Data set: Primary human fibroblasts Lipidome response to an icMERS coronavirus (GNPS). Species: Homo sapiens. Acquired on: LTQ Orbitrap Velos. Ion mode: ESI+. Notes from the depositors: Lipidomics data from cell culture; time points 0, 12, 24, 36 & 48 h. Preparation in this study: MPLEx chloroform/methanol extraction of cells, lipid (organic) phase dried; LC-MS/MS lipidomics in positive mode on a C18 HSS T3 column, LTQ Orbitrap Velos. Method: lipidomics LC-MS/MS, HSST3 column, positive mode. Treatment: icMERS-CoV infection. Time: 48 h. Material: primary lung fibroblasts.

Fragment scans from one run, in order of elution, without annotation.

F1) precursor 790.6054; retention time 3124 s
[184.025, 6%]
[603.640, 8%]
[604.681, 9%]
[605.649, 100%]
[606.766, 1%]
[649.625, 73%]
[730.705, 1%]
[731.734, 4%]
[732.723, 10%]
[772.095, 1%]
[772.894, 2%]
[773.786, 2%]

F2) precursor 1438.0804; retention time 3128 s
[705.889, 8%]
[706.712, 87%]
[707.868, 2%]
[720.699, 12%]
[730.790, 2%]
[732.700, 100%]
[733.645, 6%]
[734.616, 1%]
[746.735, 15%]
[791.755, 1%]
[817.875, 1%]
[856.817, 1%]
[889.855, 5%]
[915.774, 13%]
[916.799, 4%]
[917.723, 1%]
[1379.227, 5%]

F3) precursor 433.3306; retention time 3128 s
[95.085, 4%]
[97.101, 4%]
[98.984, 100%]
[109.101, 4%]
[111.116, 2%]
[121.101, 2%]
[123.116, 7%]
[125.133, 2%]
[135.117, 2%]
[137.132, 3%]
[149.023, 13%]
[149.133, 1%]
[151.040, 1%]
[151.148, 2%]
[159.169, 1%]
[163.147, 2%]
[191.177, 1%]
[208.952, 26%]
[208.993, 1%]
[210.949, 36%]
[212.946, 3%]
[233.080, 1%]
[320.918, 6%]
[322.915, 5%]
[338.699, 1%]
[363.022, 1%]
[375.360, 2%]
[415.382, 1%]

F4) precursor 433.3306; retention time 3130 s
[85.065, 22%]
[99.050, 11%]
[127.048, 44%]
[141.133, 43%]
[149.042, 16%]
[208.953, 9%]
[210.976, 10%]
[212.991, 3%]
[275.139, 84%]
[288.022, 5%]
[289.132, 79%]
[293.188, 30%]
[307.211, 21%]
[319.001, 13%]
[320.898, 100%]
[321.835, 5%]
[322.921, 65%]
[324.112, 7%]
[335.287, 5%]
[343.157, 4%]
[345.073, 6%]
[373.339, 6%]
[375.431, 10%]
[391.368, 5%]
[398.180, 4%]
[405.427, 5%]
[415.416, 60%]
[416.317, 27%]

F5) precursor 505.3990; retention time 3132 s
[123.132, 3%]
[179.178, 4%]
[197.167, 3%]
[213.211, 2%]
[219.218, 3%]
[237.200, 3%]
[252.312, 3%]
[269.338, 2%]
[279.314, 3%]
[281.189, 4%]
[283.053, 9%]
[293.345, 2%]
[299.268, 4%]
[323.384, 3%]
[409.765, 3%]
[417.264, 11%]
[419.710, 3%]
[429.293, 4%]
[445.527, 8%]
[447.428, 12%]
[449.501, 16%]
[469.496, 9%]
[473.541, 16%]
[474.178, 3%]
[475.575, 34%]
[487.460, 100%]
[488.446, 17%]
[497.029, 21%]

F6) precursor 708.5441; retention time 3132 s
[124.999, 2%]
[184.073, 100%]
[185.076, 24%]
[186.077, 10%]
[368.351, 1%]

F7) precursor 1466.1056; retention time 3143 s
[732.749, 85%]
[733.705, 100%]
[734.692, 23%]
[746.713, 12%]
[747.710, 15%]
[748.681, 3%]
[818.776, 1%]
[915.830, 4%]
[916.787, 6%]
[917.799, 2%]
[1406.261, 3%]
[1407.243, 2%]

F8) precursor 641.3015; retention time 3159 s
[249.296, 4%]
[267.252, 55%]
[339.997, 21%]
[355.428, 1%]
[368.421, 4%]
[369.399, 1%]
[622.593, 2%]
[624.236, 100%]

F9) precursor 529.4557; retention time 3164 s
[172.132, 4%]
[204.098, 6%]
[205.209, 9%]
[217.264, 5%]
[220.227, 4%]
[221.216, 7%]
[268.336, 5%]
[281.220, 5%]
[331.355, 4%]
[359.323, 4%]
[399.480, 10%]
[403.303, 11%]
[431.463, 4%]
[440.377, 6%]
[445.435, 6%]
[453.510, 5%]
[455.365, 5%]
[468.720, 4%]
[469.559, 7%]
[471.567, 14%]
[473.562, 22%]
[483.507, 14%]
[493.389, 14%]
[494.542, 4%]
[510.776, 35%]
[511.571, 100%]
[512.567, 50%]
[520.240, 5%]

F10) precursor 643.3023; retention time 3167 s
[249.287, 2%]
[267.247, 28%]
[268.282, 12%]
[269.296, 13%]
[340.072, 5%]
[341.023, 4%]
[342.064, 11%]
[623.933, 1%]
[624.890, 5%]
[626.259, 100%]
[627.012, 1%]

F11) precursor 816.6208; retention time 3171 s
[184.050, 21%]
[522.406, 1%]
[547.576, 1%]
[560.454, 2%]
[603.619, 2%]
[610.231, 1%]
[610.904, 1%]
[629.680, 17%]
[630.739, 16%]
[631.688, 100%]
[632.656, 3%]
[633.684, 12%]
[673.665, 2%]
[675.607, 57%]
[676.241, 2%]
[710.602, 2%]
[711.713, 4%]
[718.790, 4%]
[729.088, 1%]
[731.750, 2%]
[756.793, 6%]
[757.621, 58%]
[758.680, 4%]
[773.220, 2%]
[780.694, 2%]
[784.735, 2%]
[798.795, 16%]
[799.819, 16%]

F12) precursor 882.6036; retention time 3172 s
[184.121, 55%]
[476.404, 9%]
[504.456, 4%]
[533.675, 6%]
[578.525, 6%]
[625.715, 23%]
[626.724, 36%]
[627.716, 100%]
[697.824, 6%]
[699.597, 12%]
[709.863, 4%]
[747.003, 4%]
[770.624, 4%]
[780.755, 7%]
[781.692, 4%]
[784.959, 4%]
[795.798, 13%]
[797.659, 6%]
[807.042, 8%]
[822.674, 9%]
[823.773, 23%]
[824.760, 8%]
[846.779, 4%]
[847.748, 10%]
[864.047, 5%]
[864.824, 15%]
[865.827, 5%]
[867.274, 4%]

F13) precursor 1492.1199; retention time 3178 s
[732.704, 81%]
[733.688, 92%]
[734.682, 21%]
[746.700, 13%]
[747.724, 15%]
[748.755, 3%]
[758.699, 81%]
[759.675, 100%]
[760.692, 26%]
[772.754, 11%]
[773.730, 14%]
[774.711, 4%]
[818.863, 1%]
[843.926, 1%]
[883.800, 1%]
[915.811, 5%]
[916.789, 5%]
[917.783, 2%]
[941.757, 3%]
[942.765, 6%]
[943.782, 2%]
[1432.327, 8%]
[1433.284, 3%]

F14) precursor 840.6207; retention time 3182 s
[92.931, 6%]
[100.084, 5%]
[106.868, 5%]
[133.961, 6%]
[141.884, 5%]
[146.981, 9%]
[175.956, 5%]
[184.073, 100%]
[227.200, 18%]
[261.135, 5%]
[267.787, 5%]
[333.198, 6%]
[410.160, 6%]
[472.882, 6%]
[476.309, 8%]
[504.348, 7%]
[571.728, 6%]
[655.544, 13%]
[657.390, 10%]
[687.902, 6%]
[699.514, 8%]

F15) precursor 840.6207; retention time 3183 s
[184.091, 2%]
[227.140, 2%]
[309.257, 2%]
[329.008, 2%]
[358.264, 1%]
[413.389, 1%]
[476.431, 2%]
[504.398, 3%]
[550.499, 2%]
[627.736, 1%]
[653.712, 7%]
[654.716, 10%]
[655.647, 100%]
[656.448, 1%]
[657.580, 4%]
[699.683, 45%]
[709.760, 1%]
[742.694, 2%]
[753.671, 2%]
[755.709, 21%]
[763.621, 1%]
[766.724, 2%]
[780.437, 1%]
[781.438, 10%]
[782.701, 9%]
[787.561, 1%]
[822.791, 15%]
[823.707, 4%]

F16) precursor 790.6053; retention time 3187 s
[184.067, 28%]
[524.400, 2%]
[603.668, 2%]
[604.678, 4%]
[605.676, 61%]
[606.750, 1%]
[649.635, 100%]
[650.436, 4%]
[730.777, 1%]
[731.637, 3%]
[732.702, 56%]
[772.681, 18%]
[773.668, 2%]

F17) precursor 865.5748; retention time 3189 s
[95.859, 4%]
[106.899, 5%]
[144.125, 4%]
[146.981, 23%]
[169.941, 4%]
[184.072, 100%]
[185.076, 13%]
[210.223, 4%]
[372.402, 4%]
[466.402, 5%]
[575.495, 10%]
[576.196, 6%]
[597.489, 13%]
[635.955, 4%]

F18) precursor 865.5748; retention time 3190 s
[479.410, 2%]
[599.731, 3%]
[605.687, 3%]
[609.629, 2%]
[610.694, 6%]
[651.638, 2%]
[664.436, 2%]
[679.756, 3%]
[680.795, 17%]
[692.547, 2%]
[732.636, 7%]
[733.692, 26%]
[734.689, 100%]
[735.703, 2%]
[753.865, 1%]
[767.763, 2%]
[780.671, 42%]
[781.589, 2%]
[805.015, 2%]
[806.243, 6%]
[807.793, 9%]
[809.283, 2%]
[829.679, 2%]
[831.768, 1%]
[833.662, 2%]
[847.789, 18%]
[848.702, 5%]
[849.317, 1%]

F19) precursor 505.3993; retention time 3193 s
[123.141, 4%]
[151.182, 3%]
[221.192, 5%]
[281.131, 10%]
[283.129, 6%]
[319.390, 3%]
[333.230, 5%]
[335.417, 4%]
[351.429, 5%]
[379.436, 5%]
[387.457, 3%]
[393.432, 4%]
[416.895, 3%]
[431.427, 3%]
[435.773, 4%]
[445.426, 6%]
[447.663, 7%]
[449.038, 5%]
[449.679, 4%]
[463.519, 3%]
[469.445, 11%]
[471.354, 3%]
[473.529, 7%]
[477.541, 8%]
[487.551, 100%]
[488.383, 12%]
[489.072, 5%]
[497.041, 14%]

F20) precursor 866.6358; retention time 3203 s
[95.020, 3%]
[101.936, 3%]
[106.895, 2%]
[149.008, 3%]
[184.072, 32%]
[185.077, 5%]
[204.193, 3%]
[233.068, 100%]
[235.083, 6%]
[277.056, 2%]
[300.015, 4%]
[307.264, 5%]
[477.869, 3%]
[483.337, 3%]
[520.328, 2%]
[542.269, 3%]
[599.323, 8%]
[684.407, 5%]
[703.656, 2%]
[750.803, 3%]
[809.557, 3%]

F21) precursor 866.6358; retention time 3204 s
[233.127, 39%]
[307.265, 14%]
[479.531, 10%]
[483.506, 33%]
[539.532, 13%]
[557.590, 20%]
[583.571, 11%]
[599.486, 13%]
[600.327, 21%]
[612.942, 12%]
[635.784, 32%]
[654.743, 17%]
[682.654, 65%]
[684.534, 17%]
[685.645, 16%]
[725.692, 32%]
[736.660, 26%]
[751.495, 11%]
[782.675, 77%]
[791.778, 17%]
[805.803, 15%]
[807.748, 25%]
[808.627, 47%]
[809.754, 83%]
[832.760, 11%]
[835.867, 100%]
[849.657, 96%]
[850.774, 17%]

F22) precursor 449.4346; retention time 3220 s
[141.100, 11%]
[142.099, 9%]
[151.108, 8%]
[165.098, 7%]
[183.147, 8%]
[193.165, 8%]
[197.148, 9%]
[211.161, 11%]
[221.194, 8%]
[225.186, 14%]
[239.279, 17%]
[253.233, 18%]
[267.244, 21%]
[281.241, 24%]
[290.189, 16%]
[291.229, 19%]
[295.281, 23%]
[309.309, 31%]
[323.302, 28%]
[337.336, 20%]
[351.394, 20%]
[365.372, 26%]
[375.441, 10%]
[379.394, 16%]
[393.389, 17%]
[403.452, 16%]
[413.437, 9%]
[431.499, 100%]

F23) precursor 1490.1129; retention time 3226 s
[706.779, 2%]
[720.592, 1%]
[732.061, 4%]
[732.708, 89%]
[733.742, 2%]
[746.740, 14%]
[758.708, 100%]
[759.828, 2%]
[772.718, 15%]
[783.764, 1%]
[784.750, 2%]
[856.772, 1%]
[915.912, 5%]
[941.818, 6%]
[1431.357, 5%]

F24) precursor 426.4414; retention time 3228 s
[121.136, 2%]
[125.033, 3%]
[155.150, 3%]
[180.154, 3%]
[209.237, 2%]
[220.209, 2%]
[237.162, 2%]
[247.111, 1%]
[252.274, 2%]
[257.169, 2%]
[264.265, 2%]
[278.278, 2%]
[295.270, 4%]
[297.303, 3%]
[307.358, 2%]
[323.370, 2%]
[353.397, 2%]
[366.331, 9%]
[367.266, 3%]
[373.424, 1%]
[384.440, 5%]
[390.881, 4%]
[394.365, 1%]
[397.403, 2%]
[398.458, 3%]
[399.467, 2%]
[408.460, 53%]
[409.411, 100%]

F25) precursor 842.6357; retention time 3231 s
[184.151, 11%]
[232.905, 2%]
[403.473, 2%]
[479.798, 2%]
[539.469, 2%]
[557.436, 2%]
[569.534, 2%]
[575.526, 2%]
[634.621, 2%]
[655.667, 9%]
[656.776, 16%]
[657.684, 100%]
[659.697, 5%]
[701.765, 4%]
[702.701, 2%]
[728.360, 2%]
[750.826, 2%]
[755.646, 4%]
[766.881, 2%]
[779.949, 2%]
[782.856, 10%]
[783.654, 40%]
[784.784, 10%]
[799.060, 2%]
[810.897, 3%]
[824.063, 4%]
[824.880, 17%]
[825.827, 8%]

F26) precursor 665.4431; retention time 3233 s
[184.051, 38%]
[309.257, 38%]
[371.061, 16%]
[381.354, 5%]
[453.800, 7%]
[459.536, 6%]
[505.600, 6%]
[523.874, 8%]
[524.641, 8%]
[545.639, 5%]
[553.521, 6%]
[589.599, 7%]
[602.855, 7%]
[603.801, 6%]
[604.748, 6%]
[605.746, 15%]
[606.703, 11%]
[607.620, 26%]
[608.517, 20%]
[609.514, 70%]
[620.845, 6%]
[629.791, 16%]
[630.640, 39%]
[633.651, 7%]
[646.938, 39%]
[647.669, 100%]
[648.608, 38%]
[657.043, 5%]

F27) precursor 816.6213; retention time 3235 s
[184.089, 14%]
[255.308, 2%]
[509.575, 1%]
[628.538, 2%]
[629.656, 12%]
[630.653, 15%]
[631.675, 100%]
[632.734, 3%]
[633.607, 2%]
[675.622, 63%]
[688.867, 1%]
[718.592, 1%]
[756.522, 2%]
[757.630, 9%]
[758.729, 5%]
[773.435, 3%]
[781.176, 1%]
[787.407, 1%]
[798.767, 11%]
[799.822, 11%]

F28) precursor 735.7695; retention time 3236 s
[106.895, 1%]
[125.000, 2%]
[161.905, 1%]
[184.073, 100%]
[185.076, 25%]
[186.077, 29%]
[187.080, 6%]
[310.141, 1%]
[368.387, 44%]
[369.391, 39%]
[387.289, 5%]
[583.561, 1%]

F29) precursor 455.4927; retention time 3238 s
[163.175, 3%]
[165.197, 3%]
[187.135, 14%]
[201.170, 4%]
[203.041, 4%]
[215.161, 3%]
[218.225, 8%]
[241.034, 3%]
[245.253, 3%]
[281.221, 3%]
[298.352, 4%]
[315.370, 7%]
[323.270, 3%]
[325.251, 3%]
[335.062, 3%]
[353.263, 3%]
[367.422, 2%]
[382.363, 3%]
[383.312, 5%]
[395.465, 100%]
[396.363, 10%]
[399.266, 4%]
[413.358, 5%]
[419.448, 8%]
[423.318, 4%]
[436.307, 2%]
[437.424, 56%]
[438.497, 47%]

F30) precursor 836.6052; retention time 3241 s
[183.992, 100%]
[184.971, 25%]
[186.033, 8%]
[207.943, 3%]
[262.121, 6%]
[341.371, 1%]
[523.554, 1%]
[570.476, 1%]
[572.503, 1%]
[629.645, 4%]
[651.643, 48%]
[653.562, 1%]
[677.626, 1%]
[678.632, 2%]
[738.743, 2%]
[749.622, 9%]
[754.734, 1%]
[777.612, 2%]
[818.848, 2%]

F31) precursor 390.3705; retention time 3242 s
[224.910, 1%]
[261.254, 1%]
[292.299, 13%]
[320.740, 1%]
[390.369, 100%]

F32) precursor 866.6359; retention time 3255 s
[184.052, 6%]
[478.329, 5%]
[502.485, 6%]
[606.076, 3%]
[609.958, 5%]
[610.618, 8%]
[611.759, 24%]
[625.611, 3%]
[681.694, 100%]
[683.523, 4%]
[725.716, 6%]
[735.748, 5%]
[748.818, 5%]
[749.570, 6%]
[768.541, 3%]
[779.516, 6%]
[781.639, 26%]
[784.829, 5%]
[787.746, 4%]
[790.872, 6%]
[806.892, 6%]
[807.784, 8%]
[808.737, 21%]
[809.946, 3%]
[831.592, 4%]
[834.753, 7%]
[848.542, 26%]
[849.334, 18%]

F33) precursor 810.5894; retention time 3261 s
[184.012, 100%]
[184.992, 27%]
[186.045, 8%]
[207.907, 1%]
[528.395, 1%]
[603.665, 2%]
[625.544, 4%]
[712.640, 1%]
[723.688, 2%]
[750.978, 1%]
[751.634, 5%]
[793.690, 3%]

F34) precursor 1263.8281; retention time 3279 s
[382.355, 20%]
[410.180, 12%]
[468.198, 22%]
[501.764, 18%]
[504.431, 15%]
[631.648, 13%]
[784.733, 32%]
[844.214, 22%]
[870.906, 19%]
[881.843, 13%]
[891.903, 16%]
[898.956, 13%]
[956.775, 55%]
[971.793, 100%]
[973.035, 89%]
[980.202, 25%]
[996.151, 22%]
[1026.905, 13%]
[1034.143, 42%]
[1076.493, 21%]
[1109.522, 12%]
[1126.845, 12%]
[1167.411, 15%]
[1186.059, 14%]
[1202.782, 19%]
[1220.455, 30%]
[1222.943, 13%]
[1246.059, 44%]

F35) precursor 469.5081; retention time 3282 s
[283.319, 7%]
[329.266, 34%]
[369.382, 6%]
[413.304, 7%]
[450.804, 11%]
[451.490, 100%]
[452.488, 95%]
[461.119, 13%]

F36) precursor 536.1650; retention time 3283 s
[147.065, 2%]
[149.045, 49%]
[167.055, 15%]
[221.084, 11%]
[223.063, 10%]
[225.042, 4%]
[239.094, 6%]
[281.051, 59%]
[283.030, 1%]
[297.082, 1%]
[299.061, 100%]
[326.965, 5%]
[341.017, 9%]
[344.975, 22%]
[355.069, 3%]
[359.028, 16%]
[415.036, 48%]
[503.106, 3%]

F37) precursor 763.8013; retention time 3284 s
[104.106, 1%]
[124.999, 2%]
[162.955, 2%]
[184.073, 100%]
[185.076, 19%]
[186.077, 6%]
[187.081, 1%]
[382.403, 27%]
[387.288, 3%]
[388.291, 3%]
[578.520, 2%]

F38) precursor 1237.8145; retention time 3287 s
[280.279, 27%]
[327.332, 23%]
[588.630, 34%]
[610.237, 23%]
[790.828, 23%]
[880.605, 26%]
[884.677, 89%]
[887.785, 43%]
[913.991, 30%]
[921.986, 74%]
[930.878, 66%]
[940.720, 56%]
[942.874, 50%]
[951.178, 22%]
[978.784, 35%]
[995.788, 26%]
[996.816, 71%]
[1052.794, 80%]
[1069.875, 43%]
[1095.319, 32%]
[1105.949, 23%]
[1107.484, 26%]
[1161.974, 30%]
[1164.689, 23%]
[1173.865, 31%]
[1177.814, 84%]
[1202.135, 22%]
[1219.969, 100%]

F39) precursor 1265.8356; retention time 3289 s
[310.387, 63%]
[311.315, 22%]
[327.330, 21%]
[380.365, 15%]
[411.503, 14%]
[425.734, 11%]
[429.342, 19%]
[439.528, 18%]
[461.708, 11%]
[486.845, 11%]
[549.440, 11%]
[672.750, 18%]
[682.678, 11%]
[743.628, 17%]
[759.857, 21%]
[789.870, 13%]
[809.464, 18%]
[853.972, 23%]
[889.705, 27%]
[898.900, 17%]
[936.092, 18%]
[973.030, 42%]
[974.968, 29%]
[976.961, 11%]
[1063.342, 14%]
[1082.138, 21%]
[1095.345, 12%]
[1248.221, 100%]

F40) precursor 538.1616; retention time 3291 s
[149.044, 81%]
[150.043, 10%]
[151.041, 23%]
[167.055, 23%]
[169.051, 7%]
[221.083, 14%]
[223.064, 12%]
[225.058, 8%]
[239.094, 8%]
[241.091, 4%]
[281.050, 50%]
[282.051, 22%]
[283.047, 55%]
[299.061, 84%]
[300.061, 41%]
[301.058, 100%]
[328.962, 6%]
[343.015, 10%]
[344.975, 12%]
[345.975, 9%]
[346.973, 28%]
[359.028, 8%]
[360.028, 5%]
[361.025, 21%]
[415.035, 11%]
[416.035, 13%]
[417.033, 79%]
[505.104, 6%]

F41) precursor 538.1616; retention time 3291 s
[281.102, 10%]
[282.112, 6%]
[283.093, 12%]
[504.425, 7%]
[505.229, 39%]
[505.874, 2%]
[520.424, 21%]
[521.233, 100%]
[521.909, 5%]

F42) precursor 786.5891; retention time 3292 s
[184.009, 100%]
[184.997, 24%]
[186.017, 4%]
[402.253, 1%]
[521.369, 2%]
[645.533, 1%]
[726.627, 2%]
[727.695, 3%]
[743.609, 13%]

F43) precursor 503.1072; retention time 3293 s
[147.065, 5%]
[149.044, 100%]
[167.055, 32%]
[221.083, 21%]
[225.043, 3%]
[239.094, 12%]
[281.050, 50%]
[299.061, 89%]
[324.987, 1%]
[326.964, 11%]
[341.017, 10%]
[344.975, 47%]
[359.028, 23%]
[399.004, 2%]
[415.035, 43%]

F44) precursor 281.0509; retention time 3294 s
[143.933, 6%]
[149.117, 18%]
[164.179, 25%]
[169.126, 10%]
[180.029, 22%]
[181.202, 63%]
[191.204, 17%]
[205.222, 32%]
[206.114, 62%]
[207.219, 32%]
[220.234, 24%]
[221.220, 100%]
[236.128, 14%]
[239.221, 63%]
[264.942, 29%]
[267.040, 16%]

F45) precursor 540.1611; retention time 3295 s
[149.044, 53%]
[150.043, 13%]
[151.041, 38%]
[167.055, 16%]
[169.051, 13%]
[221.083, 7%]
[223.077, 8%]
[225.060, 9%]
[241.091, 7%]
[281.050, 16%]
[282.050, 14%]
[283.047, 59%]
[284.047, 22%]
[285.045, 22%]
[299.060, 28%]
[300.061, 26%]
[301.058, 100%]
[302.058, 37%]
[303.055, 42%]
[346.972, 20%]
[347.973, 11%]
[348.971, 17%]
[361.024, 14%]
[362.026, 7%]
[363.023, 14%]
[417.033, 23%]
[418.033, 21%]
[419.031, 63%]

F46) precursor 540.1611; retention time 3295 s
[281.065, 3%]
[282.055, 3%]
[283.061, 10%]
[284.044, 4%]
[285.036, 5%]
[506.325, 5%]
[507.189, 37%]
[522.272, 12%]
[523.199, 100%]
[523.884, 4%]

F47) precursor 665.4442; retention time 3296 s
[184.157, 32%]
[281.317, 9%]
[283.319, 5%]
[295.193, 6%]
[421.405, 5%]
[461.558, 6%]
[512.169, 6%]
[521.349, 5%]
[535.718, 12%]
[553.594, 9%]
[561.655, 6%]
[579.010, 8%]
[589.622, 11%]
[603.489, 8%]
[604.660, 10%]
[605.752, 12%]
[606.700, 13%]
[607.683, 43%]
[608.557, 32%]
[609.529, 100%]
[622.865, 7%]
[629.784, 17%]
[630.781, 52%]
[633.786, 7%]
[646.964, 56%]
[647.712, 89%]
[648.634, 53%]
[656.813, 14%]

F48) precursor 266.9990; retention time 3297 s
[106.060, 54%]
[134.876, 56%]
[165.211, 52%]
[170.132, 45%]
[194.802, 48%]
[196.109, 58%]
[224.978, 100%]
[248.978, 68%]
[265.012, 54%]

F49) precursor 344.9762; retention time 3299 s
[153.187, 10%]
[163.901, 3%]
[194.244, 6%]
[203.175, 5%]
[212.207, 10%]
[213.213, 10%]
[215.139, 5%]
[218.157, 10%]
[218.982, 8%]
[237.168, 15%]
[239.285, 9%]
[245.289, 21%]
[246.307, 12%]
[261.758, 11%]
[267.287, 9%]
[271.320, 11%]
[288.151, 22%]
[298.230, 12%]
[299.336, 13%]
[300.351, 24%]
[302.856, 16%]
[304.201, 14%]
[309.078, 13%]
[327.328, 100%]
[328.304, 87%]
[329.053, 15%]

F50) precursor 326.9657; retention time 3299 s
[98.984, 2%]
[153.070, 1%]
[215.070, 1%]
[229.101, 1%]
[233.035, 2%]
[251.045, 1%]
[296.915, 1%]
[311.940, 2%]
[312.938, 1%]
[326.964, 100%]

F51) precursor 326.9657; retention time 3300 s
[133.126, 22%]
[137.177, 5%]
[175.211, 9%]
[177.203, 10%]
[251.090, 100%]
[267.194, 17%]
[283.175, 6%]
[285.326, 5%]
[295.256, 5%]
[298.307, 6%]
[299.336, 11%]
[309.312, 16%]
